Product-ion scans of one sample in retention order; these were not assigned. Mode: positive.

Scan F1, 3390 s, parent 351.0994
57.0040 [47]; 59.0261 [58];
84.1181 [36]; 101.0890 [175];
102.1141 [193]; 109.1011 [39];
123.1290 [178]; 136.1410 [31];
143.0320 [45]; 151.1020 [45];
162.0820 [33]; 163.8920 [38];
183.0290 [30]; 184.1620 [91];
193.0520 [132]; 200.1141 [57];
202.1590 [104]; 210.2120 [51];
228.0630 [999]; 245.8131 [44];
246.1501 [35]; 284.1210 [42];
284.8040 [90]; 290.9510 [61];
302.2211 [56]; 308.7690 [40];
309.1461 [46]; 334.6740 [85]

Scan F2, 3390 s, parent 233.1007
54.9560 [173]; 58.9701 [999];
68.9970 [276]; 80.9731 [182];
93.0110 [241]; 95.0020 [228];
96.9210 [160]; 105.1261 [892];
107.1100 [272]; 121.0980 [181];
123.0020 [150]; 131.1220 [169];
133.0801 [252]; 134.9290 [262];
137.0020 [193]; 149.0830 [311];
158.9561 [334]; 163.1350 [297];
169.0840 [167]; 171.9691 [162];
172.9540 [363]; 175.1310 [233];
177.1000 [703]; 187.1760 [167];
189.0200 [263]; 215.0460 [314];
216.9830 [301]; 219.0661 [203]

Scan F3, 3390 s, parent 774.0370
183.9740 [283]; 220.9150 [165];
222.0191 [158]; 223.0300 [109];
224.9731 [312]; 226.0970 [131];
239.0580 [174]; 300.6960 [116];
314.3500 [999]; 371.2341 [235];
382.8480 [275]; 398.9561 [175];
424.9860 [371]; 439.6920 [166];
466.7670 [171]; 467.1190 [167];
481.7470 [279]; 508.8840 [596];
512.7650 [290]; 523.7900 [129];
524.9530 [217]; 535.8661 [126];
540.8170 [423]; 550.9210 [128];
576.9980 [309]; 603.8560 [223];
604.2320 [128]; 714.0200 [316]

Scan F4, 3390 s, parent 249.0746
56.9720 [559]; 59.0441 [286];
69.0301 [211]; 71.0021 [89];
81.0311 [107]; 83.0081 [89];
95.1010 [235]; 107.0190 [124];
108.9960 [190]; 115.0900 [86];
118.0851 [406]; 121.0190 [96];
123.1230 [122]; 137.1000 [482];
144.9381 [125]; 147.0550 [207];
148.9810 [112]; 151.1631 [82];
160.1401 [182]; 161.0630 [999];
163.0240 [164]; 165.0490 [82];
175.0901 [149]; 188.9740 [198];
193.0000 [964]; 203.1710 [152];
213.1811 [91]; 231.1701 [158]

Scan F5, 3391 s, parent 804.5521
70.9251 [17]; 86.0950 [119];
147.0190 [171]; 183.9940 [167];
185.1030 [15]; 313.1220 [22];
314.1840 [11]; 489.2590 [17];
574.4330 [21]; 599.5640 [101];
621.5491 [999]; 745.5350 [404]

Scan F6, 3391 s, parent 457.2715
70.9561 [317]; 83.0810 [999];
84.0601 [756]; 86.0920 [652];
158.9170 [357]; 184.2030 [212];
222.9671 [382]; 233.0821 [324];
239.2881 [374]; 250.0110 [535];
251.2260 [309]; 255.2891 [204];
284.8721 [425]; 313.9030 [421];
340.2260 [276]; 347.1040 [344];
351.1561 [237]; 359.1371 [221];
367.8210 [246]; 371.0620 [315];
372.0310 [349]; 373.0341 [393];
374.8911 [265]; 396.9870 [261];
406.2180 [251]; 410.2740 [318];
438.9200 [369]; 439.2780 [231]

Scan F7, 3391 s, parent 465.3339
84.0320 [442]; 88.9950 [999];
91.0840 [261]; 93.0610 [243];
109.1280 [323]; 133.0591 [735];
144.9140 [281]; 167.0931 [322];
179.1850 [210]; 229.0980 [240];
243.1010 [373]; 268.9390 [370];
326.2100 [228]; 327.2891 [256];
330.8030 [237]; 343.3511 [353];
344.1021 [246]; 345.9751 [289];
361.9430 [331]; 363.7811 [998];
392.8500 [266]; 405.4911 [232];
407.1900 [466]; 421.9310 [352];
425.3680 [519]; 434.0910 [862];
449.4020 [434]; 450.2180 [225]

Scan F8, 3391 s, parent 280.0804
42.9621 [33]; 56.9210 [202];
57.9300 [79]; 58.9200 [85];
87.1180 [54]; 87.9220 [23];
90.8951 [20]; 96.1210 [19];
100.9601 [78]; 113.0620 [27];
146.0430 [17]; 149.1090 [999];
150.0201 [950]; 166.1401 [24];
168.0371 [21]; 173.0180 [18];
178.1731 [28]; 179.0281 [22];
184.1731 [14]; 195.0390 [20];
198.1500 [20]; 206.9811 [30];
220.0600 [51]; 223.2851 [28];
224.1651 [14]; 234.2250 [44];
243.7430 [17]; 262.2610 [24]

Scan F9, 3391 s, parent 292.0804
56.9580 [123]; 58.9030 [124];
69.1010 [43]; 71.0531 [52];
82.9840 [108]; 85.0800 [62];
95.0451 [82]; 101.0871 [999];
102.1241 [76]; 121.1391 [57];
123.1230 [344]; 142.9301 [33];
145.0710 [31]; 147.1600 [36];
149.0200 [201]; 163.0220 [45];
177.1480 [38]; 191.1110 [81];
193.2310 [34]; 197.1380 [30];
202.1650 [70]; 214.9720 [37];
224.9841 [40]; 237.2180 [37];
248.9921 [46]; 251.0081 [39];
265.1541 [48]; 275.0400 [94]

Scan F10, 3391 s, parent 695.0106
291.2881 [175]; 329.0820 [185];
358.6500 [204]; 402.0990 [161];
415.7521 [146]; 424.5200 [180];
428.7930 [366]; 443.8090 [222];
471.9300 [145]; 482.9700 [140];
485.9311 [199]; 493.4221 [151];
512.7980 [634]; 514.5081 [188];
527.1490 [328]; 527.7850 [339];
528.1350 [477]; 530.0430 [152];
530.7861 [341]; 531.9581 [169];
544.2180 [155]; 554.9830 [999];
586.6850 [176]; 596.4460 [198];
631.7440 [154]; 633.0400 [346];
653.0500 [168]; 681.8151 [156]

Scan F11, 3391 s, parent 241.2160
54.9630 [286]; 57.0440 [619];
69.0740 [315]; 71.0200 [296];
81.0000 [156]; 83.0610 [533];
85.0380 [204]; 93.0920 [136];
97.1301 [304]; 105.0060 [180];
109.0260 [804]; 111.1460 [236];
113.1231 [131]; 121.1450 [129];
125.0690 [259]; 139.0821 [156];
141.0580 [159]; 152.9451 [146];
166.9511 [146]; 168.0090 [223];
181.1141 [164]; 184.0780 [705];
185.1860 [179]; 196.0780 [146];
197.0810 [120]; 199.0260 [125];
213.0620 [413]; 223.0930 [999]

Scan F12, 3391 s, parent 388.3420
57.0481 [173]; 71.0900 [236];
73.0130 [66]; 91.0950 [56];
101.0800 [217]; 110.9930 [625];
114.0010 [32]; 129.1080 [999];
133.1130 [30]; 147.0811 [566];
167.9951 [33]; 222.1061 [40];
224.0081 [46]; 225.0800 [39];
225.9500 [41]; 227.1040 [72];
227.8870 [34]; 228.2140 [49];
240.0391 [50]; 240.9800 [30];
259.1550 [51]; 284.9910 [105];
299.1120 [49]; 301.0191 [38];
301.9221 [39]; 341.9460 [35];
355.0231 [160]; 371.1141 [32]

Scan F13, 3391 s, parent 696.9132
72.9440 [65]; 91.0270 [85];
148.9750 [254]; 166.8380 [110];
167.1510 [62]; 221.1450 [704];
222.9301 [50]; 225.0311 [878];
227.0840 [45]; 239.0220 [999];
281.1281 [93]; 285.2340 [37];
295.0821 [546]; 299.0300 [615];
312.8840 [47]; 313.2330 [63];
355.0681 [86]; 369.0210 [270];
369.3570 [172]; 503.0141 [37];
514.2450 [41]; 525.2030 [35];
531.8270 [44]; 534.1551 [34];
556.0760 [109]; 595.1281 [39];
633.9890 [41]; 680.0700 [35]

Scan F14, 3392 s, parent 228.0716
54.9530 [999]; 55.9241 [530];
57.0050 [364]; 60.0280 [484];
66.9630 [94]; 69.0360 [131];
71.0090 [216]; 72.9451 [212];
81.0070 [105]; 83.0561 [371];
84.0061 [426]; 85.0821 [90];
86.0021 [75]; 88.0730 [360];
93.0060 [80]; 94.9530 [199];
95.9710 [81]; 108.9341 [87];
116.0641 [73]; 123.1260 [91];
144.0201 [80]; 144.9780 [87];
182.0061 [150]; 186.0250 [227];
200.0780 [976]; 201.9330 [126];
210.0801 [154]; 218.0000 [247]

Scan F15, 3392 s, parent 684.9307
73.0221 [352]; 90.9540 [282];
149.1141 [284]; 225.0291 [375];
239.1190 [353]; 258.9211 [128];
285.8271 [160]; 299.1411 [317];
300.0431 [154]; 341.9560 [304];
354.9550 [436]; 355.3210 [138];
356.1031 [362]; 356.6811 [152];
358.9011 [887]; 359.9940 [999];
420.1741 [225]; 428.8650 [182];
429.2330 [259]; 429.8240 [251];
430.2920 [903]; 468.8160 [248];
476.8511 [215]; 510.9810 [284];
518.8740 [342]; 552.9740 [394];
620.8060 [303]; 621.2761 [188]

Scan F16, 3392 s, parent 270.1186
54.9190 [154]; 57.0040 [269];
58.0191 [38]; 59.0480 [61];
59.9440 [35]; 71.0520 [202];
81.9780 [41]; 85.0140 [40];
88.0451 [55]; 89.0091 [51];
98.1010 [57]; 99.1151 [580];
100.0230 [275]; 123.1650 [41];
134.0040 [190]; 141.9580 [36];
143.1130 [43]; 158.0980 [131];
168.1280 [46]; 179.0891 [38];
185.0690 [35]; 196.0130 [45];
200.1141 [229]; 210.0480 [62];
213.0740 [181]; 217.9740 [138];
225.0130 [34]; 228.1340 [999]

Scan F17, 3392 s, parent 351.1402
56.9580 [70]; 58.9210 [35];
81.0700 [77]; 84.0271 [49];
85.0561 [31]; 100.9291 [243];
102.0900 [215]; 121.1060 [35];
123.1661 [129]; 143.0650 [111];
144.8821 [41]; 164.8871 [29];
171.0610 [60]; 184.1960 [119];
193.0451 [38]; 200.0700 [40];
202.0990 [246]; 206.1770 [35];
214.2481 [28]; 228.0390 [999];
230.8791 [43]; 234.1701 [29];
253.0271 [29]; 302.2270 [31];
308.8650 [42]; 324.2161 [43];
333.1430 [29]; 334.7610 [107]

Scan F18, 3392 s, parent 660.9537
147.0221 [154]; 325.7340 [187];
346.3780 [173]; 357.0020 [143];
392.7240 [157]; 409.3930 [173];
413.7701 [199]; 423.5190 [199];
424.8800 [691]; 446.0720 [154];
447.8550 [179]; 466.4720 [231];
467.1770 [236]; 467.5681 [156];
482.5900 [148]; 484.6960 [156];
508.1291 [245]; 508.8360 [999];
512.6910 [182]; 513.4630 [175];
522.8610 [239]; 532.8470 [402];
535.8051 [898]; 580.1860 [190];
617.4070 [188]; 617.8881 [532];
623.4710 [204]; 641.7900 [159]

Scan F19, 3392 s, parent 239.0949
44.9030 [220]; 57.9870 [87];
69.0660 [115]; 71.0660 [68];
72.9480 [250]; 73.9701 [131];
83.0320 [55]; 89.0471 [85];
91.0781 [463]; 92.0960 [150];
94.0380 [54]; 95.0710 [141];
106.0820 [128]; 108.9950 [68];
113.9730 [116]; 125.0131 [72];
133.9120 [55]; 139.0020 [69];
139.9881 [98]; 153.8971 [216];
163.9951 [65]; 166.0090 [83];
168.1100 [82]; 180.0200 [97];
184.0850 [88]; 196.0471 [60];
211.0110 [109]; 222.1440 [999]

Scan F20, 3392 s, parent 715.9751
202.1880 [117]; 356.6931 [277];
367.3440 [138]; 373.0750 [120];
383.7050 [118]; 384.7870 [536];
385.4691 [129]; 398.9810 [282];
399.7860 [112]; 425.8970 [113];
427.0090 [402]; 441.8520 [206];
452.0351 [109]; 468.7850 [506];
472.6611 [123]; 484.0001 [238];
494.7691 [139]; 496.0610 [140];
508.7430 [179]; 510.8620 [999];
512.0060 [107]; 515.0131 [330];
521.9950 [194]; 542.9270 [244];
549.7580 [101]; 563.9570 [104];
578.9120 [557]; 605.8781 [305]

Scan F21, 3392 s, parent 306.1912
55.0240 [36]; 69.9510 [29];
70.9720 [41]; 73.0190 [115];
88.9660 [31]; 99.0051 [999];
109.0131 [32]; 110.1151 [30];
111.0240 [32]; 113.1240 [118];
123.9060 [27]; 135.1500 [39];
141.1011 [40]; 163.8870 [61];
165.0591 [109]; 180.9430 [31];
216.1580 [34]; 220.1010 [28];
227.0221 [27]; 236.1781 [63];
246.0550 [32]; 259.9830 [43];
260.2931 [30]; 264.0121 [73];
265.1210 [31]; 270.1880 [28];
277.9131 [30]; 288.3071 [70]

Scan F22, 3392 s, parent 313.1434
54.9861 [330]; 57.0350 [453];
66.9860 [76]; 69.0891 [147];
81.0120 [277]; 82.0180 [81];
83.0190 [81]; 91.0330 [579];
92.0690 [342]; 93.0650 [148];
95.0360 [77]; 97.0810 [107];
99.0200 [90]; 105.0990 [68];
107.0641 [82]; 111.1050 [164];
121.0610 [548]; 139.0990 [999];
149.0150 [470]; 150.0650 [129];
151.0300 [204]; 159.0830 [114];
185.0771 [286]; 203.1600 [927];
225.0840 [213]; 226.1301 [395];
227.1000 [218]; 228.9261 [70]

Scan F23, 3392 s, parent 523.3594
90.9921 [13]; 95.1100 [12];
104.1250 [673]; 105.1040 [135];
120.1290 [12]; 125.1240 [10];
132.8871 [26]; 182.9820 [10];
184.0231 [999]; 185.0340 [223];
202.0361 [21]; 209.8640 [12];
284.8860 [12]; 299.3401 [12];
339.2630 [11]; 340.3181 [31];
354.9910 [11]; 383.8670 [12];
403.1741 [20]; 432.6710 [12];
456.9160 [12]; 462.8560 [17];
463.2961 [33]; 505.3560 [122];
505.7510 [21]

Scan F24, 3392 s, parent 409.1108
56.9321 [46]; 90.9570 [41];
99.9281 [53]; 109.0650 [38];
112.8650 [51]; 123.0461 [102];
133.0131 [62]; 166.9561 [81];
179.0831 [79]; 188.9640 [40];
200.1060 [40]; 201.9190 [81];
217.0461 [46]; 228.9420 [999];
264.2450 [77]; 270.9940 [883];
314.3051 [38]; 334.9751 [41];
337.7010 [56]; 338.0891 [50];
342.2440 [46]; 349.1941 [102];
352.0211 [42]; 355.1530 [44];
363.1121 [63]; 366.8680 [58];
391.0090 [45]; 392.3461 [59]

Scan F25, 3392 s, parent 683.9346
72.9200 [127]; 90.9930 [68];
148.9730 [88]; 167.0271 [106];
221.0020 [81]; 222.9590 [41];
225.0580 [242]; 239.0730 [243];
284.9471 [197]; 294.9791 [58];
299.0800 [184]; 299.7360 [42];
340.8841 [86]; 341.2300 [49];
342.9020 [44]; 355.0440 [575];
359.0341 [999]; 419.0181 [83];
428.7670 [56]; 429.1170 [727];
429.6960 [56]; 442.2770 [60];
517.4930 [42]; 517.7980 [56];
518.1300 [60]; 531.7900 [43];
552.0521 [58]; 620.0640 [47]

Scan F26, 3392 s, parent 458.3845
88.8900 [369]; 103.9860 [171];
108.9991 [608]; 123.1280 [419];
133.0640 [327]; 146.9270 [215];
176.7970 [313]; 180.9011 [206];
199.2210 [374]; 202.1571 [207];
203.0570 [999]; 211.9591 [204];
237.0480 [288]; 241.2040 [378];
257.9550 [295]; 275.2981 [269];
303.1160 [255]; 313.1370 [189];
317.7840 [260]; 341.1941 [429];
346.2931 [221]; 346.8990 [181];
351.1530 [465]; 359.9160 [187];
405.1691 [191]; 406.4420 [175];
414.2811 [299]; 440.2140 [181]

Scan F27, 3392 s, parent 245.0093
54.9831 [822]; 56.9960 [41];
69.0020 [32]; 73.0370 [240];
83.0090 [999]; 84.9791 [64];
95.0170 [29]; 102.1301 [23];
108.0060 [20]; 112.0350 [103];
114.1211 [56]; 117.0661 [22];
122.9480 [34]; 127.1220 [33];
129.9391 [39]; 141.1200 [21];
142.1590 [41]; 153.0120 [32];
157.8841 [42]; 159.9931 [179];
162.0750 [46]; 169.9261 [49];
177.9870 [20]; 183.8991 [42];
198.0291 [52]; 202.1771 [27];
215.9581 [51]; 225.9791 [65]

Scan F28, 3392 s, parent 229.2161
54.8941 [157]; 56.9270 [94];
67.0750 [32]; 69.0411 [209];
70.9390 [36]; 73.0131 [34];
81.0140 [57]; 83.1061 [65];
88.0650 [60]; 95.0960 [96];
97.0930 [57]; 100.0571 [999];
101.0330 [49]; 105.0120 [49];
108.0810 [83]; 109.1111 [58];
111.0280 [27]; 113.0270 [32];
114.0530 [145]; 115.0710 [91];
123.0400 [41]; 130.9701 [27];
142.0111 [65]; 150.9721 [118];
172.9660 [48]; 183.1690 [32];
201.0180 [69]; 211.0751 [29]

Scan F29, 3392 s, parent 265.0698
56.9470 [999]; 58.8991 [502];
68.9851 [523]; 73.0531 [257];
83.0590 [537]; 92.9660 [265];
95.0150 [652]; 97.0540 [467];
105.0731 [233]; 107.0511 [524];
109.0831 [444]; 121.0670 [450];
123.1150 [443]; 148.9900 [872];
152.8790 [277]; 159.0471 [334];
163.1860 [448]; 175.1770 [198];
177.0080 [327]; 178.9661 [205];
181.1280 [220]; 189.0620 [197];
190.9850 [344]; 205.1121 [466];
223.0941 [313]; 229.1200 [377];
246.9371 [351]; 248.0701 [250]

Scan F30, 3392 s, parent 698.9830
72.9950 [130]; 149.1130 [323];
166.9480 [397]; 167.8930 [93];
221.0670 [638]; 221.9930 [250];
225.0900 [713]; 225.9090 [359];
226.7610 [61]; 227.1210 [118];
228.1540 [65]; 239.0580 [999];
240.0761 [506]; 281.0121 [164];
295.1100 [574]; 296.1461 [519];
299.0340 [540]; 299.7890 [166];
300.2250 [529]; 355.9970 [65];
369.0031 [183]; 370.0920 [373];
431.9810 [61]; 440.9631 [77];
451.8780 [64]; 494.9211 [62];
532.9360 [151]; 634.8671 [438]

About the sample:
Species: Homo sapiens
Acquired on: Orbitrap Eclipse
Preparation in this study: NIST SRM 1950 plasma lipid extract, capillary nanoLC, nanoelectrospray, Orbitrap Eclipse; data-dependent MS/MS acquired in Orbitrap or linear ion trap.
Material: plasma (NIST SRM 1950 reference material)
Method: MS/MS in quadrupole linear ion trap
Project: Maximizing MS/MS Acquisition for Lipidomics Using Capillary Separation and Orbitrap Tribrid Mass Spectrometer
